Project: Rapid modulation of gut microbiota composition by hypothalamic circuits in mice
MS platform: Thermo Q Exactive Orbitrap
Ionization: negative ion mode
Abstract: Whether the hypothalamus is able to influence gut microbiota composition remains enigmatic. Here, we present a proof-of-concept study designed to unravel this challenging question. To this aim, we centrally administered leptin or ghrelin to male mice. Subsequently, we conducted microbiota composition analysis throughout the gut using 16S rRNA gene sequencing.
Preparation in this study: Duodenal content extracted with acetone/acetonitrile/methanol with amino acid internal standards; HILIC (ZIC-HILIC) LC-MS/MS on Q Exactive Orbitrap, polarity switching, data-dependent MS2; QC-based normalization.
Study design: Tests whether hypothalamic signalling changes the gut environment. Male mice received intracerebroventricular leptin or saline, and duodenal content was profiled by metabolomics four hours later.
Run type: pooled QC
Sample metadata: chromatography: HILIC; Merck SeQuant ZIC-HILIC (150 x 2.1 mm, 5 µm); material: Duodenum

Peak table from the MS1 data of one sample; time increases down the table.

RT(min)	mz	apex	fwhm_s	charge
21.61	316.9482	4.0e4	106	-
21.61	112.0417	3.6e4	26	-
21.61	292.8964	3.2e4	13	-
21.66	213.8839	5.7e4	13	-
21.66	117.9299	4.7e4	77	-
21.66	61.9895	4.2e4	26	-
21.66	175.0031	3.7e4	206	-
21.66	240.9025	3.2e4	45	-
21.66	194.9063	2.8e4	32	-
21.66	386.8414	2.6e4	16	-
21.71	94.0121	6.9e4	145	-
21.71	175.0258	4.7e4	81	-
21.71	206.9224	4.3e4	55	-
21.71	159.9663	3.7e4	29	-
21.71	126.0210	3.6e4	74	-
21.71	194.0829	3.3e4	90	-
21.77	68.9958	4.7e5	23	-
21.77	181.9481	5.2e4	158	-
21.82	87.0094	6.5e5	48	-
21.82	84.9912	1.7e5	145	-
21.82	160.9634	6.0e4	68	-
21.93	91.0274	4.0e5	13	-
21.98	102.9496	5.0e4	26	-
21.98	228.9035	3.3e4	23	-
22.04	84.9437	6.1e4	408	-
22.09	75.0090	5.1e5	132	-
22.09	92.9755	4.7e5	837	-
22.09	121.0307	1.7e5	740	-
22.09	159.9874	6.0e4	161	-
22.09	176.8443	3.6e4	61	-
22.09	160.8981	3.3e4	23	-
22.15	68.9958	4.9e5	19	-
22.15	91.0276	3.9e5	35	-
22.15	255.8221	9.2e4	84	-
22.15	229.0063	7.6e4	49	-
22.15	146.9841	7.1e4	61	-
22.15	91.0234	5.2e4	19	-
22.15	165.8376	5.0e4	93	-
22.15	238.9319	4.8e4	122	-
22.15	201.9069	2.6e4	51	-
22.20	142.9973	6.3e4	180	-
22.20	153.9011	3.2e4	26	-
22.25	182.9972	9.6e4	68	-
22.25	315.8336	4.3e4	81	-
22.31	87.0095	4.9e5	13	-
22.31	68.9958	4.4e5	16	-
22.31	154.9294	3.2e4	23	-
22.31	132.9556	3.1e4	26	-
22.31	243.0095	2.8e4	45	-
22.36	187.8528	5.7e4	42	-
22.36	264.9341	5.1e4	48	-
22.36	399.2752	3.9e4	84	-
22.41	99.0095	6.4e4	23	-
22.41	228.9828	6.0e4	29	-
22.41	394.8908	4.7e4	171	-
22.41	175.9821	4.0e4	122	-
22.41	224.0417	3.7e4	90	-
22.47	158.8478	2.6e5	180	-
22.47	207.9191	2.2e5	87	-
22.47	231.9438	1.1e5	139	-
22.47	170.9453	6.5e4	74	-
22.47	182.8975	5.9e4	93	-
22.47	313.9308	3.3e4	22	-
22.52	90.9811	4.3e5	61	-
22.52	115.0414	1.2e5	676	-
22.52	98.0256	1.2e5	315	-
22.52	171.9874	7.0e4	90	-
22.52	178.9213	4.6e4	129	-
22.52	259.8159	2.6e4	26	-
22.52	140.0367	2.6e4	16	-
22.57	92.0351	1.3e5	625	-
22.57	302.9419	4.0e4	35	-
22.57	182.9223	3.0e4	58	-
22.57	210.8678	2.8e4	32	-
22.63	177.9534	2.5e4	19	-
22.68	159.8797	7.1e5	155	-
22.68	161.8768	4.4e5	100	-
22.68	186.8983	2.5e5	97	-
22.68	94.9726	1.8e5	763	-
22.68	188.9339	9.5e4	38	-
22.68	157.8845	5.5e4	87	-
22.68	238.8587	5.3e4	84	-
22.68	102.9497	5.3e4	42	-
22.68	107.9951	4.8e4	61	-
22.68	197.0676	3.7e4	38	-
22.68	188.8588	2.5e4	61	-
22.73	68.9958	5.0e5	32	-
22.73	146.9398	3.6e5	122	-
22.73	143.8661	1.7e5	93	-
22.73	161.8436	1.1e5	164	-
22.73	326.9035	1.0e5	90	-
22.73	63.9925	8.7e4	51	-
22.73	188.9500	8.5e4	48	-
22.73	248.8871	7.8e4	45	-
22.73	136.9110	6.2e4	170	-
22.73	386.8412	5.6e4	64	-
22.73	191.9294	3.9e4	71	-
22.73	216.8848	3.5e4	74	-
22.79	91.0292	1.0e5	26	-
22.79	124.8923	8.1e4	74	-
22.79	159.0674	4.3e4	61	-
22.79	240.8558	2.8e4	39	-
22.79	320.8867	2.7e4	29	-
22.84	141.8691	2.7e5	158	-
22.84	197.8904	2.7e5	80	-
22.84	84.9912	1.8e5	13	-
22.84	168.8880	1.7e5	84	-
22.84	275.9060	1.1e5	116	-
22.84	126.8822	8.8e4	68	-
22.84	213.9172	4.1e4	38	-
22.84	267.8740	2.8e4	32	-
22.89	191.8560	8.8e5	158	-
22.89	185.8665	5.3e5	161	-
22.89	258.9155	2.3e5	139	-
22.89	224.9091	1.3e5	97	-
22.89	190.8595	1.3e5	97	-
22.89	182.9976	9.8e4	58	-
22.89	265.8772	8.8e4	51	-
22.89	229.0057	6.5e4	39	-
22.89	343.8937	6.2e4	64	-
22.89	187.8718	5.0e4	80	-
22.89	163.9300	4.6e4	90	-
22.89	135.0772	3.7e4	52	-
22.89	163.9094	2.1e4	26	-
22.95	91.0176	8.8e4	26	-
22.95	170.8850	5.9e4	48	-
22.95	172.9422	4.9e4	84	-
22.95	191.8629	4.2e4	77	-
22.95	780.1236	2.7e4	29	-
23.00	110.0260	4.0e4	35	-
23.00	218.9829	2.4e4	19	-
23.05	191.9329	3.7e4	61	-
23.05	183.8492	2.7e4	45	-
23.11	224.9998	5.3e4	158	-
23.11	164.9283	3.9e4	32	-
23.11	316.9481	3.5e4	29	-
23.11	179.9037	2.3e4	26	-
23.16	182.9969	9.2e4	119	-
23.16	158.9796	9.0e4	132	-
23.16	229.0055	6.4e4	36	-
23.16	217.8781	3.8e4	42	-
23.16	175.0259	3.7e4	23	-
23.16	235.9265	3.6e4	32	-
23.16	135.9723	3.6e4	23	-
23.21	84.9912	1.7e5	36	-
23.21	228.9990	1.6e5	42	-
23.21	153.9011	2.8e4	42	-
23.21	195.9067	2.7e4	29	-
23.27	162.9411	1.1e5	142	-
23.27	257.8193	9.0e4	100	-
23.27	209.9496	4.0e4	145	-
23.27	264.9342	3.6e4	26	-
23.27	317.8304	2.6e4	35	-
23.32	148.9712	1.4e5	68	-
23.32	248.9604	1.1e5	158	-
23.32	92.9287	6.8e4	167	-
23.32	204.9250	5.5e4	171	-
23.32	112.0417	5.0e4	45	-
23.32	313.9307	4.4e4	36	-
23.32	206.9221	4.1e4	45	-
23.32	115.0051	3.5e4	26	-
23.32	282.9407	3.4e4	48	-
23.32	117.9300	3.2e4	39	-
23.38	180.9739	2.5e5	174	-
23.38	174.0029	2.0e5	177	-
23.38	286.9506	1.0e5	23	-
23.38	96.9610	9.6e4	106	-
23.38	265.9504	6.7e4	152	-
23.38	144.9245	6.4e4	52	-
23.38	132.9554	3.8e4	113	-
23.38	315.8334	3.6e4	26	-
23.43	146.9731	5.6e4	97	-
23.43	177.9534	3.9e4	90	-
23.43	196.9474	3.0e4	45	-
23.43	155.8754	2.7e4	32	-
23.49	91.0277	4.4e5	71	-
23.49	143.0361	3.4e4	23	-
23.49	68.0142	3.4e4	161	-
23.54	68.9958	4.8e5	45	-
23.54	211.9142	1.6e5	228	-
23.54	328.9039	8.0e4	68	-
23.54	190.9503	6.0e4	61	-
23.54	199.8911	4.0e4	58	-
23.54	330.8992	3.9e4	68	-
23.54	296.8914	3.5e4	68	-
23.54	243.0095	3.2e4	39	-
23.54	84.0097	3.1e4	23	-
23.60	216.8811	3.8e5	29	-
23.60	193.8548	3.7e4	77	-
23.65	206.9452	5.5e4	35	-
23.70	148.9198	1.6e5	36	-
23.70	90.9344	8.9e4	45	-
23.70	342.8552	6.9e4	32	-
23.70	182.9202	6.3e4	35	-
23.70	270.9350	5.0e4	35	-
23.70	345.8941	4.7e4	36	-
23.70	338.8596	4.7e4	45	-
23.70	135.9722	4.1e4	16	-
23.70	201.8868	3.3e4	29	-
23.70	408.8463	2.2e4	26	-
23.76	260.9159	2.1e5	45	-
23.76	228.9049	1.9e5	36	-
23.76	102.9346	1.3e5	39	-
23.76	136.8957	9.5e4	55	-
23.76	262.9114	9.4e4	52	-
23.76	340.8598	8.1e4	26	-
23.76	244.8966	5.4e4	55	-
23.76	127.9405	4.7e4	270	-
23.76	245.9031	3.9e4	52	-
23.81	226.9097	3.9e5	42	-
23.81	146.9245	3.8e5	48	-
23.81	209.9196	2.1e5	61	-
23.81	247.8925	1.5e5	58	-
23.81	277.9062	8.1e4	45	-
23.81	182.9008	6.7e4	55	-
23.81	94.0121	6.3e4	299	-
23.81	230.9026	4.1e4	19	-
23.81	127.0414	3.2e4	42	-
23.81	258.9369	3.0e4	35	-
23.81	234.9396	2.9e4	26	-
23.86	294.8965	7.5e4	87	-
23.86	196.9223	7.3e4	32	-
23.86	268.9194	6.1e4	42	-
23.86	91.0975	3.4e4	55	-
23.86	162.8951	3.2e4	26	-
23.92	148.9401	8.9e4	48	-
23.92	388.8416	7.6e4	35	-
23.92	390.8408	4.9e4	39	-
23.92	99.0095	4.8e4	42	-
23.92	150.9356	4.6e4	32	-
23.92	123.0628	3.8e4	32	-
23.92	392.8370	3.4e4	26	-
23.92	159.0674	2.7e4	35	-
23.92	184.9156	2.7e4	19	-
23.97	163.9147	6.9e4	48	-
23.97	129.0319	5.5e4	45	-
24.02	84.9912	1.5e5	55	-
24.02	131.0726	1.4e5	773	-
24.02	246.8949	5.3e4	39	-
24.02	248.8874	4.4e4	29	-
24.02	197.9072	4.1e4	58	-
24.02	279.9017	3.6e4	48	-
24.02	399.2755	2.4e4	26	-
24.08	191.9314	4.3e4	32	-
24.08	143.0724	3.5e4	161	-
24.13	68.9955	4.1e5	16	-
24.24	134.0010	3.1e4	39	-
24.29	154.9294	2.7e4	23	-
24.35	87.0094	6.6e5	318	-
24.35	146.9731	6.2e4	84	-
24.35	187.8716	5.0e4	29	-
24.35	145.0882	4.3e4	32	-
24.35	178.9213	3.6e4	48	-
24.40	90.9809	4.4e5	87	-
24.40	116.0367	4.1e4	45	-
24.45	112.0417	4.2e4	48	-
24.45	136.0527	4.1e4	93	-
24.51	224.9998	5.1e4	55	-
24.56	127.0162	1.9e5	244	-
24.56	228.9828	7.1e4	16	-
24.56	146.9612	6.8e4	48	-
24.56	115.0050	4.0e4	81	-
24.62	265.9504	5.5e4	186	-
24.62	159.9664	3.3e4	42	-
24.62	194.0828	3.2e4	32	-
24.62	201.9069	3.2e4	39	-
24.62	264.9344	2.5e4	13	-
24.62	182.9228	2.3e4	39	-
24.67	68.9958	5.8e5	39	-
24.67	317.8301	4.5e4	26	-
24.67	316.9483	3.3e4	26	-
24.67	157.9718	3.1e4	26	-
24.67	162.8950	2.8e4	64	-
24.72	90.9867	7.4e4	35	-
24.72	158.9797	7.0e4	129	-
24.72	299.9191	3.9e4	45	-
24.78	91.0276	3.8e5	26	-
24.83	115.0161	6.8e4	360	-
24.83	224.0417	4.0e4	38	-
24.83	238.9319	3.7e4	23	-
24.88	90.9821	2.1e5	32	-
24.88	141.9869	2.1e4	32	-
24.94	90.9968	1.6e5	16	-
24.94	159.9730	1.6e5	418	-
24.94	228.9990	1.3e5	29	-
24.94	99.0095	3.8e4	39	-
24.94	401.8982	2.6e4	26	-
24.99	98.0258	8.3e4	23	-
24.99	171.9873	5.9e4	67	-
24.99	343.8939	4.0e4	77	-
24.99	90.9117	3.5e4	55	-
24.99	346.0557	2.6e4	16	-
25.04	191.8631	4.2e4	84	-
25.15	84.9912	1.6e5	48	-
25.20	187.8703	7.9e4	64	-
25.20	201.8486	3.0e4	19	-
25.26	68.9958	5.8e5	35	-
25.26	187.9352	3.9e4	58	-
25.26	123.0628	3.7e4	22	-
25.31	182.9980	1.3e5	103	-
25.31	159.9874	5.9e4	129	-
25.31	217.8780	5.6e4	282	-
25.31	254.0152	3.5e4	35	-
25.31	160.8801	3.2e4	67	-
25.31	138.9816	2.7e4	61	-
25.36	219.0150	7.9e4	51	-
25.36	174.8297	6.1e4	54	-
25.36	242.8995	4.0e4	61	-
25.36	186.8929	3.3e4	67	-
25.42	207.0515	3.0e5	96	-
25.42	163.0260	2.3e5	132	-
25.42	161.0466	1.5e5	51	-
25.42	213.9113	7.3e4	373	-
25.42	138.8614	5.7e4	356	-
25.42	296.8916	3.3e4	80	-
25.42	184.9029	3.2e4	32	-
25.42	147.0310	2.8e4	26	-
25.47	188.8956	1.5e5	202	-
25.47	182.9826	1.4e5	19	-
25.47	187.8704	1.0e5	103	-
25.47	236.9534	7.7e4	176	-
25.47	130.9936	7.3e4	244	-
25.47	195.9064	5.6e4	189	-
25.47	126.0209	4.3e4	16	-
25.47	127.9405	4.0e4	87	-
25.47	235.9264	3.8e4	87	-
25.47	263.9549	3.7e4	19	-
25.47	224.0416	3.2e4	32	-
25.52	129.9770	8.7e5	488	-
25.52	132.8691	7.5e5	45	-
25.52	186.8984	3.9e5	234	-
25.52	197.8528	1.4e5	103	-
25.52	209.9495	9.4e4	167	-
25.52	199.8505	6.5e4	35	-
25.52	153.9011	4.9e4	71	-
25.52	157.9718	3.3e4	19	-
25.52	145.9428	3.0e4	26	-
25.58	91.0279	3.7e5	58	-
25.58	90.9800	1.7e5	19	-
25.58	213.8840	1.4e5	179	-
25.58	195.8559	1.3e5	64	-
25.58	142.9973	5.4e4	195	-
25.58	238.9320	5.2e4	128	-
25.58	68.0142	4.2e4	38	-
25.58	184.8954	3.9e4	32	-
25.58	178.9213	3.8e4	42	-
25.58	192.8563	3.8e4	54	-
25.58	242.9436	2.7e4	16	-
25.63	168.8372	1.8e5	138	-
25.63	172.8310	1.4e5	122	-
25.63	228.9826	1.0e5	22	-
25.63	213.9172	5.8e4	128	-
25.63	193.0362	5.6e4	266	-
25.63	262.9894	2.9e4	22	-
25.68	90.9811	4.1e5	138	-
25.68	144.9686	3.5e4	45	-
25.68	155.8754	3.5e4	19	-
25.68	213.9380	3.1e4	19	-
25.74	91.0269	3.0e5	26	-
25.74	170.8343	2.5e5	151	-
25.74	346.0559	3.0e4	29	-
25.79	182.9829	1.6e5	22	-
25.79	160.9634	5.7e4	113	-
25.79	182.9758	4.8e4	51	-
25.84	146.9841	8.3e4	212	-
25.84	137.9192	4.2e4	51	-
25.95	163.9300	4.4e4	42	-
25.95	316.9095	3.1e4	19	-
26.01	186.8929	3.9e4	83	-
26.06	84.9912	1.9e5	58	-
26.06	240.9024	1.1e5	99	-
26.06	214.9541	4.7e4	93	-
26.06	125.8740	4.0e4	29	-
26.06	257.9190	2.6e4	26	-
26.11	132.9554	8.6e4	58	-
26.11	225.9270	7.2e4	115	-
26.11	90.9897	7.0e4	48	-
26.11	162.8951	4.0e4	26	-
26.11	148.9198	2.7e4	32	-
26.11	171.9481	2.7e4	42	-
26.11	130.0522	2.6e4	26	-
26.11	666.1632	2.4e4	16	-
26.17	175.0033	3.7e4	55	-
26.17	780.1373	2.8e4	19	-
26.17	296.8911	2.8e4	38	-
26.22	100.9344	5.3e4	26	-
26.27	265.8769	8.3e4	202	-
26.27	145.9509	7.5e4	275	-
26.27	183.0050	5.5e4	83	-
26.27	255.9219	4.0e4	157	-
26.27	181.9008	3.5e4	19	-
26.27	288.9085	3.0e4	42	-
26.33	182.9808	1.4e5	99	-
26.33	239.9040	8.2e4	170	-
26.33	187.9351	6.0e4	195	-
26.33	178.8438	4.1e4	35	-
26.33	210.8677	4.1e4	26	-
26.33	140.0366	4.1e4	61	-
26.33	282.9405	4.1e4	83	-
26.33	237.8613	3.6e4	32	-
